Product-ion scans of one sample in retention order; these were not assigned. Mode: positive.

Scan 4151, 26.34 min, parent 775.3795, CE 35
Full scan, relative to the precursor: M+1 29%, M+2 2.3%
m/z: 559.259; 541.363; 523.298; 561.338; 757.474; 531.298; 490.329; 513.274; 656.397; 345.218
height: 100; 90; 15; 12; 9; 8; 5; 5; 4; 4

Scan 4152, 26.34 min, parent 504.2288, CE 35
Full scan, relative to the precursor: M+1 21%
m/z: 260.198; 358.091; 486.175; 245.156; 469.169; 491.744; 443.907; 147.042; 329.860; 449.957
height: 100; 95; 54; 27; 17; 16; 11; 11; 9; 7

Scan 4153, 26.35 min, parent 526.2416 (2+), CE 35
m/z: 517.304; 848.361; 603.443; 830.442; 204.018; 430.903; 518.256; 371.227; 372.044; 415.789
height: 100; 90; 62; 33; 15; 7; 6; 6; 5; 5

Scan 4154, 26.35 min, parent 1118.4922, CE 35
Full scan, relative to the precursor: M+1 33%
m/z: 1100.580; 972.486; 955.527; 842.434; 954.412; 580.544; 713.356; 825.482; 450.996; 824.287
height: 100; 76; 40; 33; 32; 23; 19; 19; 14; 12

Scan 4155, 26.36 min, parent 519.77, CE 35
m/z: 411.256; 396.250; 429.457; 510.309; 438.451; 501.207; 396.865; 511.006; 502.040; 420.293
height: 100; 83; 72; 64; 55; 43; 32; 25; 24; 24

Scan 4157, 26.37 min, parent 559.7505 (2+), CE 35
m/z: 972.444; 615.349; 954.454; 859.499; 504.295; 955.463; 486.799; 730.513; 541.700; 973.538
height: 100; 21; 18; 17; 14; 12; 10; 9; 7; 6

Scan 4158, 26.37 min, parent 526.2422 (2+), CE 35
m/z: 517.331; 603.456; 848.419; 830.448; 204.062; 209.966; 430.911; 518.777; 282.243; 185.989
height: 100; 87; 85; 45; 20; 10; 8; 6; 5; 5

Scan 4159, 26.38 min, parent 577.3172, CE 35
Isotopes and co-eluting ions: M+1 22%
m/z: 461.242; 443.228; 460.235; 560.305; 462.290; 425.223; 442.276; 542.333; 444.318; 570.401
height: 100; 45; 29; 28; 23; 23; 23; 18; 10; 10

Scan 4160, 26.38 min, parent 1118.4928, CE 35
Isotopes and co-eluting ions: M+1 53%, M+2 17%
m/z: 1100.552; 972.246; 580.312; 955.351; 842.138; 937.507; 954.507; 451.037; 598.240; 844.389
height: 100; 51; 33; 29; 26; 21; 21; 18; 15; 14

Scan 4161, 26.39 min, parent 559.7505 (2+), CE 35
m/z: 972.463; 973.417; 615.241; 859.382; 551.114; 955.380; 486.562; 974.445; 504.273; 954.411
height: 100; 80; 33; 32; 25; 22; 20; 19; 18; 18

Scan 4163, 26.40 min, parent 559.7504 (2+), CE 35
m/z: 972.433; 615.335; 859.585; 504.279; 954.376; 541.724; 730.374; 542.555; 486.582; 955.511
height: 100; 26; 22; 15; 14; 11; 10; 8; 8; 7

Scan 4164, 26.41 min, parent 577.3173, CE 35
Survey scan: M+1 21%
m/z: 461.218; 443.157; 462.295; 560.288; 425.130; 460.240; 442.128; 542.312; 426.161; 444.254
height: 100; 43; 25; 24; 22; 22; 15; 11; 8; 7

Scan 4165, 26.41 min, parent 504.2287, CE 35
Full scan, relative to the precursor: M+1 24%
m/z: 359.138; 358.074; 260.187; 261.244; 487.225; 245.072; 246.062; 485.815; 147.033; 470.288
height: 100; 81; 53; 50; 46; 28; 24; 23; 22; 14

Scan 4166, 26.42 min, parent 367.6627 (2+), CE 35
m/z: 588.249; 570.243; 358.572; 146.997; 475.263; 359.245; 560.393; 130.049; 260.136; 346.203
height: 100; 44; 24; 18; 12; 8; 6; 6; 5; 5

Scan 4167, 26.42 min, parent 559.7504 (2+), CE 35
m/z: 973.468; 972.491; 974.465; 860.366; 504.201; 616.279; 615.258; 955.471; 748.747; 859.330
height: 100; 79; 30; 27; 23; 22; 22; 21; 18; 17

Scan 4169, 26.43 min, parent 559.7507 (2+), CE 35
m/z: 972.435; 615.317; 859.361; 954.516; 504.286; 486.551; 541.846; 730.444; 734.399; 955.510
height: 100; 27; 24; 17; 14; 13; 12; 7; 7; 7

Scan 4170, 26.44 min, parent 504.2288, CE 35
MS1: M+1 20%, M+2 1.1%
m/z: 359.080; 358.140; 261.199; 260.191; 487.210; 244.895; 147.067; 246.016; 469.222; 486.235
height: 100; 55; 51; 50; 37; 34; 20; 19; 15; 9

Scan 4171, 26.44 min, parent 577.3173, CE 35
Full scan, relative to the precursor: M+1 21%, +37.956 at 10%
m/z: 461.207; 443.292; 460.134; 560.264; 462.141; 542.384; 425.288; 444.109; 442.150; 433.450
height: 100; 47; 22; 21; 17; 17; 15; 11; 11; 8

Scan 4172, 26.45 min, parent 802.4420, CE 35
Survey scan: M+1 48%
m/z: 244.218; 559.437; 504.383; 784.700; 531.643; 460.267; 297.200; 739.892; 674.437; 281.236
height: 100; 96; 75; 25; 14; 12; 12; 12; 11; 10

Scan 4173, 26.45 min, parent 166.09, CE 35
m/z: 119.964; 148.916
height: 100; 8

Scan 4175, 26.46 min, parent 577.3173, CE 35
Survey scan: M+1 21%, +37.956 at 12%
m/z: 460.246; 442.193; 424.219; 559.313; 461.321; 541.297; 443.178; 432.268; 425.275; 542.305
height: 100; 45; 20; 18; 18; 12; 8; 7; 6; 5

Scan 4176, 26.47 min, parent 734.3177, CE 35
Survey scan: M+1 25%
m/z: 588.241; 570.295; 716.430; 552.372; 457.156; 358.202; 475.215; 560.363; 698.549; 373.896
height: 100; 62; 18; 15; 12; 12; 12; 8; 7; 5

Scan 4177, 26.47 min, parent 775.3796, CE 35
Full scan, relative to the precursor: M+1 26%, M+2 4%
m/z: 559.258; 541.293; 560.272; 542.305; 523.236; 561.276; 531.350; 490.087; 757.451; 524.280
height: 100; 84; 40; 35; 15; 12; 8; 7; 7; 7

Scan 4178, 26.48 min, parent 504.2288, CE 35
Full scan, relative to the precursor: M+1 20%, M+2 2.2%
m/z: 359.142; 358.118; 260.243; 244.917; 261.192; 486.586; 487.266; 246.063; 146.954; 492.934
height: 100; 83; 48; 33; 32; 28; 28; 26; 14; 9

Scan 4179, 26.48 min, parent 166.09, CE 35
m/z: 119.934; 148.967
height: 100; 9

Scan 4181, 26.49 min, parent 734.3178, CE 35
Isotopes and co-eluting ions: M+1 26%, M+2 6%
m/z: 588.229; 570.286; 716.401; 552.292; 358.170; 475.202; 457.176; 560.399; 504.221; 346.269
height: 100; 60; 18; 18; 16; 13; 12; 10; 8; 8

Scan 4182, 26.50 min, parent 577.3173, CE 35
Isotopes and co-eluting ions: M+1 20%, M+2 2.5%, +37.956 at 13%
m/z: 460.187; 442.131; 461.266; 559.248; 424.178; 541.322; 443.259; 425.340; 542.474; 560.383
height: 100; 41; 33; 22; 19; 16; 14; 8; 6; 6

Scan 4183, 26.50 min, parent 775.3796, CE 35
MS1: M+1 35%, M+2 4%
m/z: 559.278; 541.308; 560.283; 542.408; 561.308; 524.279; 523.281; 757.464; 531.417; 562.361
height: 100; 89; 52; 49; 13; 12; 12; 10; 9; 7

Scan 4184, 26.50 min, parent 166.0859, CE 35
m/z: 119.948; 148.946
height: 100; 10

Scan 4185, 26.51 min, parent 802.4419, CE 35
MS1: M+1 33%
m/z: 504.387; 559.309; 603.419; 784.996; 244.112; 674.515; 784.181; 261.181; 785.895; 482.317
height: 100; 52; 18; 14; 13; 12; 9; 6; 6; 6

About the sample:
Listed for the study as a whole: food metagenome, blank sample
Mass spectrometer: LTQ-FT (Thermo Fisher Scientific)
Run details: food: Yogurt; organism: food metagenome
Study: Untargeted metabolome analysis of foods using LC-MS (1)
